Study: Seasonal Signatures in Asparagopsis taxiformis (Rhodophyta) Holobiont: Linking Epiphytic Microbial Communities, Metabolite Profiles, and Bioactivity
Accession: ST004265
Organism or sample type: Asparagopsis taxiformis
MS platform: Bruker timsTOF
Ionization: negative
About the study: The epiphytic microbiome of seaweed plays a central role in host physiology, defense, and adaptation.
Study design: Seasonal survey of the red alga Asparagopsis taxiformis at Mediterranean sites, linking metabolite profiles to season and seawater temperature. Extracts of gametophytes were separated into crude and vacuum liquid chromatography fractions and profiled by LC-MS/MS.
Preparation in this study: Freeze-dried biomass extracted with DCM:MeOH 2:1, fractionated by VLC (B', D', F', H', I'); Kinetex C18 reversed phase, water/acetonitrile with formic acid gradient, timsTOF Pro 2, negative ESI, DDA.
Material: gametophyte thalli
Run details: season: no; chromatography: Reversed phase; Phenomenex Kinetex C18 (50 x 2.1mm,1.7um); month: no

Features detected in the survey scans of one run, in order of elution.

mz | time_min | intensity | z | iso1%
306.8976 | 0.21 | 1.4e3 | - | -
270.9432 | 0.31 | 1.4e3 | - | -
143.9158 | 0.33 | 1.6e3 | - | -
204.9708 | 0.33 | 1.3e3 | - | -
277.0062 | 0.48 | 3.7e3 | - | -
138.0230 | 0.48 | 3.7e3 | - | -
132.0305 | 0.48 | 3.5e3 | - | -
238.9940 | 0.48 | 2.8e3 | - | -
330.8065 | 0.48 | 2.5e3 | - | -
340.9878 | 0.51 | 3.4e3 | - | -
148.9043 | 0.51 | 3.4e3 | - | -
131.0463 | 0.51 | 3.3e3 | - | -
101.0244 | 0.51 | 3.0e3 | - | -
104.9750 | 0.51 | 3.0e3 | - | -
422.9903 | 0.51 | 2.9e3 | - | -
332.8047 | 0.51 | 2.5e3 | - | -
302.9343 | 0.54 | 3.4e3 | - | -
134.9857 | 0.54 | 3.2e3 | - | -
296.9470 | 0.54 | 3.1e3 | - | -
180.9747 | 0.54 | 1.9e3 | - | -
364.9403 | 0.57 | 4.0e3 | - | -
247.9791 | 0.57 | 3.8e3 | - | -
354.8765 | 0.57 | 3.6e3 | - | -
334.7259 | 0.57 | 3.4e3 | - | -
323.0216 | 0.57 | 3.3e3 | - | -
477.0982 | 0.57 | 2.4e3 | - | -
156.8883 | 0.60 | 3.4e3 | - | -
181.0094 | 0.60 | 2.3e3 | - | -
234.9757 | 0.60 | 1.5e3 | - | -
132.9823 | 0.63 | 3.9e3 | - | -
329.0220 | 0.63 | 3.9e3 | - | -
236.9928 | 0.63 | 3.7e3 | - | -
220.9962 | 0.63 | 3.4e3 | - | -
115.0254 | 0.63 | 3.4e3 | - | -
345.0006 | 0.63 | 2.6e3 | - | -
332.9824 | 0.66 | 2.3e3 | - | -
180.8423 | 0.66 | 2.0e3 | - | -
312.8230 | 0.66 | 1.4e3 | - | -
111.9303 | 0.74 | 4.0e3 | - | -
390.6624 | 0.74 | 3.8e3 | - | -
140.9518 | 0.74 | 3.1e3 | - | -
217.8882 | 0.74 | 2.5e3 | - | -
718.3148 | 0.74 | 1.2e3 | - | -
392.6609 | 0.77 | 2.5e3 | - | -
142.9488 | 0.77 | 1.9e3 | - | -
153.9159 | 0.79 | 1.9e3 | - | -
271.8444 | 0.81 | 2.2e3 | - | -
254.8176 | 0.84 | 1.4e3 | - | -
121.0298 | 0.88 | 1.4e3 | - | -
442.6427 | 0.94 | 1.6e3 | - | -
439.6476 | 0.99 | 2.8e3 | - | -
444.6432 | 1.01 | 3.4e3 | - | -
448.6405 | 1.10 | 1.5e3 | - | -
337.7403 | 1.11 | 2.4e3 | - | -
116.9285 | 1.13 | 1.2e3 | - | -
563.5538 | 1.15 | 2.7e3 | - | -
170.8448 | 1.15 | 1.4e3 | - | -
174.8411 | 1.16 | 1.2e3 | - | -
446.6402 | 1.18 | 2.1e3 | - | -
531.6293 | 1.20 | 1.8e3 | - | -
404.7245 | 1.22 | 1.6e3 | - | -
227.8307 | 1.30 | 2.0e3 | - | -
348.7359 | 1.30 | 1.6e3 | - | -
230.8108 | 1.30 | 1.4e3 | - | -
128.8932 | 1.37 | 1.4e3 | - | -
121.0294 | 1.42 | 2.2e3 | - | -
122.9411 | 1.44 | 1.6e3 | - | -
346.7385 | 1.47 | 1.3e3 | - | -
216.8331 | 1.56 | 1.5e3 | - | -
173.0130 | 1.58 | 1.3e3 | - | -
174.8410 | 1.59 | 1.8e3 | - | -
148.9619 | 1.64 | 1.7e3 | - | -
100.9732 | 1.64 | 1.5e3 | - | -
170.8451 | 1.66 | 1.8e3 | - | -
280.9048 | 1.70 | 1.7e3 | - | -
198.9539 | 1.75 | 1.1e3 | - | -
256.8911 | 1.85 | 1.6e3 | - | -
346.8774 | 1.85 | 1.4e3 | - | -
116.9506 | 1.85 | 1.3e3 | - | -
264.9263 | 1.92 | 1.2e3 | - | -
180.8270 | 1.95 | 1.7e3 | - | -
255.2332 | 1.95 | 1.4e3 | - | -
328.7232 | 2.00 | 2.8e3 | - | -
184.8230 | 2.00 | 1.6e3 | - | -
162.8408 | 2.04 | 1.4e3 | - | -
388.8349 | 2.04 | 1.2e3 | - | -
306.8970 | 2.04 | 1.2e3 | - | -
248.7559 | 2.06 | 2.0e3 | - | -
182.8249 | 2.09 | 3.2e3 | - | -
326.7255 | 2.09 | 2.4e3 | - | -
254.7496 | 2.09 | 1.9e3 | - | -
160.8431 | 2.11 | 3.0e3 | - | -
134.9237 | 2.11 | 1.3e3 | - | -
204.8647 | 2.18 | 2.0e3 | - | -
330.7207 | 2.18 | 1.5e3 | - | -
148.9462 | 2.19 | 3.4e3 | - | -
100.9732 | 2.23 | 1.4e3 | - | -
158.8452 | 2.24 | 1.7e3 | - | -
170.8454 | 2.35 | 1.2e3 | - | -
116.9509 | 2.36 | 1.5e3 | - | -
248.7558 | 2.40 | 1.2e3 | - | -
235.9052 | 2.60 | 1.3e3 | - | -
388.8357 | 2.93 | 1.1e3 | - | -
262.9076 | 2.96 | 1.3e3 | - | -
246.9280 | 2.98 | 2.5e3 | - | -
116.9507 | 3.02 | 1.3e3 | - | -
264.9258 | 3.08 | 1.5e3 | - | -
255.2335 | 3.12 | 1.2e3 | - | -
255.2334 | 3.24 | 1.5e3 | - | -
388.8352 | 3.25 | 1.2e3 | - | -
116.9506 | 3.34 | 1.7e3 | - | -
248.8147 | 3.39 | 3.8e3 | - | -
235.9048 | 3.43 | 1.6e3 | - | -
117.9286 | 3.43 | 1.3e3 | - | -
350.8701 | 3.49 | 1.2e3 | - | -
246.8170 | 3.58 | 1.9e3 | - | -
250.8124 | 3.61 | 2.8e3 | - | -
194.9060 | 3.65 | 3.2e3 | - | -
134.9235 | 3.65 | 1.4e3 | - | -
198.8699 | 3.70 | 1.5e3 | - | -
138.9361 | 3.72 | 1.6e3 | - | -
500.8144 | 3.72 | 1.2e3 | - | -
255.2332 | 3.85 | 1.3e3 | - | -
117.9287 | 3.92 | 1.4e3 | - | -
394.8511 | 3.99 | 3.9e3 | - | -
372.8229 | 4.01 | 3.7e3 | - | -
264.9258 | 4.01 | 1.6e3 | - | -
184.8228 | 4.03 | 1.6e3 | - | -
262.9076 | 4.04 | 1.8e3 | - | -
288.8873 | 4.06 | 2.9e3 | - | -
118.8907 | 4.11 | 1.7e3 | - | -
242.8204 | 4.13 | 2.9e3 | - | -
204.9708 | 4.13 | 1.1e3 | - | -
144.9755 | 4.20 | 2.1e3 | - | -
156.9432 | 4.21 | 2.2e3 | - | -
420.1874 | 4.28 | 3.7e3 | - | -
416.8420 | 4.30 | 1.6e3 | - | -
172.8432 | 4.30 | 1.3e3 | - | -
434.8443 | 4.35 | 2.1e3 | - | -
306.8976 | 4.35 | 2.1e3 | - | -
235.9054 | 4.35 | 1.2e3 | - | -
358.7386 | 4.42 | 1.4e3 | - | -
118.8906 | 4.54 | 1.4e3 | - | -
506.8325 | 4.57 | 1.4e3 | - | -
144.0453 | 4.63 | 1.9e3 | - | -
204.9708 | 4.64 | 1.2e3 | - | -
270.9426 | 4.66 | 1.4e3 | - | -
138.8751 | 4.82 | 1.5e3 | - | -
116.9508 | 4.82 | 1.2e3 | - | -
284.8147 | 4.87 | 1.6e3 | - | -
172.8430 | 4.95 | 1.6e3 | - | -
286.8118 | 4.97 | 1.9e3 | - | -
324.7275 | 5.01 | 3.7e3 | - | -
402.8335 | 5.05 | 2.7e3 | - | -
180.8271 | 5.05 | 2.1e3 | - | -
230.8052 | 5.07 | 2.3e3 | - | -
462.6325 | 5.09 | 1.6e3 | - | -
460.6341 | 5.11 | 2.8e3 | - | -
458.6366 | 5.11 | 2.0e3 | - | -
126.9224 | 5.14 | 1.5e3 | - | -
368.7762 | 5.16 | 3.3e3 | - | -
370.7736 | 5.16 | 3.3e3 | - | -
344.7400 | 5.16 | 2.1e3 | - | -
209.0854 | 5.16 | 1.6e3 | - | -
238.7537 | 5.18 | 2.6e3 | - | -
350.7340 | 5.18 | 1.9e3 | - | -
127.0036 | 5.20 | 3.7e3 | - | -
240.7520 | 5.20 | 3.0e3 | - | -
146.9493 | 5.20 | 2.8e3 | - | -
274.7942 | 5.20 | 2.3e3 | - | -
299.0446 | 5.20 | 2.2e3 | - | -
230.8482 | 5.20 | 2.1e3 | - | -
276.7930 | 5.20 | 1.9e3 | - | -
404.6948 | 5.24 | 3.0e3 | - | -
240.0791 | 5.26 | 3.5e3 | - | -
402.6976 | 5.26 | 2.3e3 | - | -
394.7249 | 5.28 | 3.3e3 | - | -
389.1612 | 5.28 | 2.3e3 | - | -
301.0520 | 5.28 | 2.1e3 | - | -
500.8156 | 5.28 | 1.2e3 | - | -
460.6713 | 5.30 | 4.0e3 | - | -
376.6688 | 5.34 | 1.2e3 | - | -
370.7160 | 5.36 | 3.0e3 | - | -
241.0751 | 5.36 | 2.3e3 | - | -
364.7228 | 5.38 | 2.1e3 | - | -
540.5435 | 5.38 | 1.7e3 | - | -
201.0254 | 5.40 | 1.6e3 | - | -
500.1242 | 5.42 | 2.6e3 | - | -
480.1745 | 5.42 | 2.4e3 | - | -
498.1263 | 5.44 | 2.8e3 | - | -
504.6621 | 5.44 | 2.5e3 | - | -
310.7709 | 5.47 | 1.4e3 | - | -
355.1506 | 5.49 | 3.7e3 | - | -
461.1149 | 5.49 | 2.5e3 | - | -
299.1631 | 5.57 | 3.7e3 | - | -
642.5081 | 5.57 | 2.9e3 | - | -
644.5055 | 5.57 | 2.2e3 | - | -
640.5099 | 5.57 | 2.0e3 | - | -
339.1550 | 5.57 | 1.5e3 | - | -
221.0852 | 5.59 | 2.6e3 | - | -
